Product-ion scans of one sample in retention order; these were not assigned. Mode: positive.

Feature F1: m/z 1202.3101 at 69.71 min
429.299 2
503.382 2
561.573 2
580.855 47
581.867 5
596.615 2
597.645 4
603.766 2
609.117 2
613.788 5
614.865 3
615.780 5
620.995 2
621.944 7
622.906 100
623.852 2
624.671 2
625.744 3
639.888 2
640.828 3
641.734 26
642.781 2
643.647 2
650.946 5
679.087 3
1142.466 2
1170.413 5
1184.450 5

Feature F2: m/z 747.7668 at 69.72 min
184.114 7
394.745 2
453.556 2
510.068 2
551.823 2
553.858 5
561.905 2
604.964 2
605.915 4
606.865 33
618.030 2
621.973 2
687.042 3
687.963 6
689.051 3
690.101 4
692.003 6
701.950 2
703.022 4
704.162 2
705.905 6
712.040 11
716.020 2
719.434 2
720.160 2
729.092 18
730.009 100
731.015 11

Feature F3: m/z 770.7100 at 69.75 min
468.708 2
469.557 2
498.609 2
523.657 26
524.675 88
525.673 100
526.548 2
551.761 4
552.703 18
553.688 24
581.888 1
629.820 5
711.249 1
712.021 2
712.986 1
724.920 1
752.033 7
753.000 11
754.051 1

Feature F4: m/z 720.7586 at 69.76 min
184.208 4
255.234 2
269.335 3
380.719 2
436.885 2
437.651 3
451.723 2
465.734 2
493.550 4
507.770 2
521.807 3
535.486 3
579.808 3
660.984 3
663.053 6
663.904 9
664.923 5
667.977 4
674.958 5
676.089 2
684.932 4
685.935 32
688.057 3
688.985 4
692.054 3
702.026 19
702.984 59
703.933 100

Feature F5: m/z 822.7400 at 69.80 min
521.737 30
522.717 100
523.697 89
524.394 6
534.989 1
547.673 4
548.739 12
549.755 31
550.751 77
551.745 83
552.757 4
575.759 15
576.775 53
577.732 73
578.679 4
579.813 4
590.916 12
603.878 3
604.761 12
605.788 19
606.955 2
618.952 1
636.932 22
765.980 2
766.955 4
804.223 2
805.294 21
806.056 57

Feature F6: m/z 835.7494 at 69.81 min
109.101 3
429.257 3
443.269 4
457.287 4
471.301 5
485.319 8
499.333 7
513.352 6
522.564 4
527.362 9
541.379 8
550.592 3
555.395 8
562.632 4
569.411 8
578.623 6
583.429 7
597.442 7
611.457 5
625.476 3
639.488 3
652.595 2
653.509 4
667.522 9
723.583 100
779.646 87
816.891 8
817.900 5

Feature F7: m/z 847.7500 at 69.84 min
509.720 1
537.674 2
547.652 34
548.682 56
549.659 3
550.657 2
573.740 1
574.816 2
575.728 49
576.693 100
577.737 5
578.724 4
602.812 1
603.778 1
604.749 4
812.973 2
829.192 3
830.184 7
830.994 36

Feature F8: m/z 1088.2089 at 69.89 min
484.589 10
499.562 10
508.655 8
512.543 9
513.676 7
526.584 23
527.665 31
528.683 12
536.805 7
749.995 14
755.713 7
766.817 7
848.068 8
858.129 9
956.199 11
983.329 9
986.247 7
1012.041 16
1028.169 18
1030.247 7
1032.289 16
1042.213 7
1045.186 9
1052.414 11
1053.514 8
1059.032 8
1070.262 100
1071.359 12

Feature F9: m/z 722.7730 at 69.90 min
95.086 65
97.101 91
105.052 33
106.923 39
109.101 60
111.117 67
123.117 100
133.086 34
149.165 30
152.117 28
165.913 31
184.073 78
188.849 27
217.123 49
218.127 33
224.003 28
277.776 29
294.918 30
312.989 31
330.674 29
356.394 55
436.921 32
509.577 55
587.840 30
605.634 70
667.522 59
704.779 60
713.576 35

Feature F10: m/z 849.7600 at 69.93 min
522.777 2
545.775 3
547.689 8
548.715 32
549.696 60
550.711 39
551.810 5
552.745 2
567.709 3
569.723 3
575.782 14
576.762 49
577.761 100
578.714 79
579.617 4
593.635 5
595.814 4
597.765 7
603.770 3
604.788 7
605.827 7
606.858 7
621.839 3
793.941 14
815.051 3
831.197 6
832.106 16
833.021 59

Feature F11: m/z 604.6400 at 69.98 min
560.845 5
576.884 14
585.981 12
586.887 100
587.815 9

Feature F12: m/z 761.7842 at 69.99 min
104.107 1
123.116 2
125.000 5
184.073 100
185.077 13
705.656 3
743.794 1

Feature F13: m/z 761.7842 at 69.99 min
184.149 54
185.082 11
257.321 4
505.548 4
591.877 5
703.945 6
704.984 9
706.000 25
726.043 9
727.042 6
728.121 5
730.081 8
743.108 12
744.042 100
745.011 22

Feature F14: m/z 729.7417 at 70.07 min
295.369 3
390.425 7
391.427 8
407.494 6
435.656 7
491.668 7
519.732 8
533.698 9
547.710 9
561.753 9
571.806 3
575.689 6
589.787 7
603.856 9
613.919 3
617.840 5
631.825 7
645.810 9
659.860 4
669.964 5
670.893 3
671.991 7
673.901 9
683.973 4
693.974 11
711.079 13
711.975 100
712.946 4

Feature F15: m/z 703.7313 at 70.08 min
184.163 5
423.675 2
437.664 2
479.727 2
493.778 2
587.902 1
605.970 2
619.980 3
625.955 2
627.939 4
633.965 2
642.880 1
643.912 6
644.928 3
645.931 13
646.887 5
647.810 7
654.019 3
658.972 2
660.144 2
661.068 2
661.942 8
667.951 19
671.985 4
673.991 1
684.990 17
685.952 100
687.006 14

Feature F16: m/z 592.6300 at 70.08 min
270.420 50
298.455 57
326.479 70
338.536 47
354.547 100
364.573 28
382.577 76
574.849 46

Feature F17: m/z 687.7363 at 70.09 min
151.199 2
165.198 2
421.505 3
431.388 3
432.308 4
449.671 3
477.762 3
491.555 3
505.764 3
519.759 4
547.829 3
561.861 7
575.686 2
589.911 3
603.799 7
611.896 2
613.957 4
627.066 2
627.892 6
629.859 12
630.919 3
631.831 7
645.982 9
651.870 6
656.025 6
668.920 12
669.934 100
670.850 9

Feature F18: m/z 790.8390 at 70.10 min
184.064 3
492.747 6
506.681 1
520.837 1
521.756 2
522.702 2
534.772 2
554.880 2
604.757 2
605.745 100
688.894 1
727.844 1
730.040 1
730.943 4
731.988 2
733.091 5
733.903 4
734.854 8
743.073 2
744.793 2
747.074 2
755.082 3
756.011 2
758.028 2
759.089 3
772.078 22
773.035 63
773.964 14

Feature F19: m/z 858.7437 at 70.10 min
535.636 42
547.724 3
549.653 60
559.635 32
561.671 17
563.675 62
573.670 22
574.659 4
575.701 16
577.785 3
585.717 9
587.691 25
589.727 100
590.755 3
599.737 10
601.733 11
602.759 5
603.723 32
613.695 7
615.721 5
800.976 4
801.987 5
803.025 5
823.277 3
823.990 17
840.088 16
841.095 24
841.971 84

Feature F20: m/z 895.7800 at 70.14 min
219.082 5
524.903 6
527.754 6
569.442 7
570.735 7
581.645 31
615.843 7
627.837 7
666.296 6
672.165 6
694.113 13
724.093 16
754.094 7
756.161 6
760.071 7
764.040 6
778.185 7
796.841 8
798.081 11
822.035 10
838.089 39
839.670 10
840.290 6
850.459 9
864.053 14
877.101 21
878.291 100
879.180 18

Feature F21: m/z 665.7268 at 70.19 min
171.117 5
201.251 1
227.179 2
282.310 1
296.329 1
300.325 5
301.329 2
317.190 1
324.360 1
338.377 2
352.393 6
353.397 2
356.388 13
357.392 9
463.258 1
553.329 1
577.643 1
595.651 1
646.717 3
647.735 2
665.736 100

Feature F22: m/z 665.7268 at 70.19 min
227.192 16
608.635 19
609.613 72
619.987 16
630.846 25
647.008 51
647.935 100
648.944 47

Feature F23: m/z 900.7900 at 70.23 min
574.700 3
575.798 5
576.703 5
577.691 5
599.702 7
600.695 25
601.697 30
602.721 32
603.718 30
604.796 3
605.787 2
619.756 1
627.787 2
628.733 5
629.717 5
647.003 2
689.010 1
800.011 1
844.125 2
844.987 1
865.048 2
866.054 7
882.135 5
883.035 36
883.996 100
884.668 3

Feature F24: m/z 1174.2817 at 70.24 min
268.299 4
282.315 7
296.331 8
300.325 1
324.362 6
338.377 2
352.393 11
356.389 2
562.627 7
576.644 6
580.638 100
594.654 98

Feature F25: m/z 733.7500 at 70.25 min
184.171 18
422.740 3
425.479 4
481.664 5
578.892 7
592.862 4
619.887 7
620.978 7
660.044 3
673.042 4
673.867 5
674.961 6
675.955 9
676.967 5
677.837 72
678.867 4
687.059 12
691.034 5
696.988 10
697.955 13
699.056 3
703.041 4
703.984 3
705.183 3
706.227 3
715.026 50
715.983 100
716.945 33

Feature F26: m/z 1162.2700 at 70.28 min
580.896 52
581.868 100
582.848 48

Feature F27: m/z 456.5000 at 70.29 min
187.875 1
207.986 1
235.857 1
276.015 1
284.323 2
300.325 24
301.329 100
302.332 82
311.349 3
312.351 2
339.382 4
340.383 7
368.414 3
391.080 1
410.461 3
440.176 1
443.769 1

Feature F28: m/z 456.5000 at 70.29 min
208.262 6
248.118 8
249.168 3
305.278 5
310.801 29
313.799 4
338.673 25
342.682 9
358.389 9
369.444 11
385.652 9
386.890 3
397.752 4
398.734 6
400.671 38
409.772 34
410.729 100
413.482 9
420.782 12
423.436 5
439.734 20

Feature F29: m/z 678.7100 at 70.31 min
324.297 19
357.097 8
576.878 2
585.849 2
590.936 11
594.912 9
620.021 3
620.978 2
621.789 3
622.846 4
625.873 2
643.983 4
648.993 2
650.091 2
651.012 4
659.131 2
659.929 86
660.915 100
661.886 29

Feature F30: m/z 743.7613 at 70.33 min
267.335 4
309.381 4
421.655 5
463.665 5
477.755 3
491.707 4
519.782 4
533.703 5
547.815 4
561.791 5
575.913 3
589.824 4
603.815 4
617.932 4
645.981 3
655.966 4
659.850 4
669.933 4
673.903 4
683.927 4
685.934 7
687.997 8
697.920 4
708.099 9
712.004 4
725.041 6
725.990 100
726.976 4

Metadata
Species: Homo sapiens
Mass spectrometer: LTQ Orbitrap Velos
Study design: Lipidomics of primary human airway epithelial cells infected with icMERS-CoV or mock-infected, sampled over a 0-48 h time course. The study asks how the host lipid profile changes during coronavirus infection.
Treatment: mock infection
Method: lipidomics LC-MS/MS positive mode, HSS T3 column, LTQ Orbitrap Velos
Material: primary human airway epithelial cells
Time: 12 h
Project: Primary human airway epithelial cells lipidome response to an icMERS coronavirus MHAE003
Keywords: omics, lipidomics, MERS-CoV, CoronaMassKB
